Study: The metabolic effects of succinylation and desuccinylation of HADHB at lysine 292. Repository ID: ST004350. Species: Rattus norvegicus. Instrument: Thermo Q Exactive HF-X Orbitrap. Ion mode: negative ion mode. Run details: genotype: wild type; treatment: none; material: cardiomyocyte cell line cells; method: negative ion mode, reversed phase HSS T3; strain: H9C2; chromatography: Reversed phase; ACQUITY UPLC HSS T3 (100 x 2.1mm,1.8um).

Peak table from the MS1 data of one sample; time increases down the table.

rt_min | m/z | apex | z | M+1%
5.39 | 235.1439 | 3.8e6 | 1 | 15
5.39 | 423.2648 | 2.6e6 | 1 | 31
5.39 | 304.1547 | 1.9e6 | - | -
5.39 | 179.0699 | 1.4e6 | - | -
5.39 | 394.1322 | 9.9e5 | - | -
5.39 | 209.0665 | 6.3e5 | - | -
5.39 | 233.1174 | 6.0e5 | - | -
5.39 | 554.3401 | 5.2e5 | - | -
5.39 | 217.1809 | 4.5e5 | - | -
5.41 | 265.1441 | 6.3e6 | 1 | 15
5.41 | 556.2160 | 5.7e6 | 1 | 32
5.41 | 338.0476 | 4.4e6 | - | -
5.41 | 272.0885 | 2.4e6 | - | -
5.41 | 298.9938 | 2.3e6 | - | -
5.41 | 265.1091 | 1.2e6 | - | -
5.41 | 459.2418 | 1.0e6 | - | -
5.41 | 141.0703 | 1.0e6 | - | -
5.41 | 333.0917 | 5.5e5 | - | -
5.41 | 181.0859 | 4.7e5 | - | -
5.42 | 269.1404 | 2.5e6 | - | -
5.42 | 347.0992 | 7.2e5 | - | -
5.42 | 304.0610 | 6.3e5 | - | -
5.43 | 224.0276 | 1.3e6 | - | -
5.43 | 179.1066 | 9.0e5 | - | -
5.43 | 127.0137 | 6.6e5 | - | -
5.43 | 522.2346 | 5.2e5 | - | -
5.43 | 820.5975 | 4.8e5 | - | -
5.44 | 135.0804 | 6.0e6 | 1 | 9
5.44 | 209.0845 | 1.9e6 | - | -
5.44 | 431.2276 | 1.4e6 | - | -
5.44 | 340.1569 | 1.1e6 | - | -
5.44 | 330.1740 | 8.0e5 | - | -
5.44 | 277.1447 | 7.1e5 | - | -
5.44 | 255.0546 | 6.9e5 | - | -
5.46 | 357.0615 | 8.0e5 | - | -
5.46 | 191.0553 | 5.2e5 | - | -
5.46 | 846.6119 | 5.1e5 | - | -
5.46 | 285.1702 | 5.0e5 | - | -
5.47 | 443.1695 | 1.6e6 | - | -
5.47 | 234.1117 | 1.0e6 | - | -
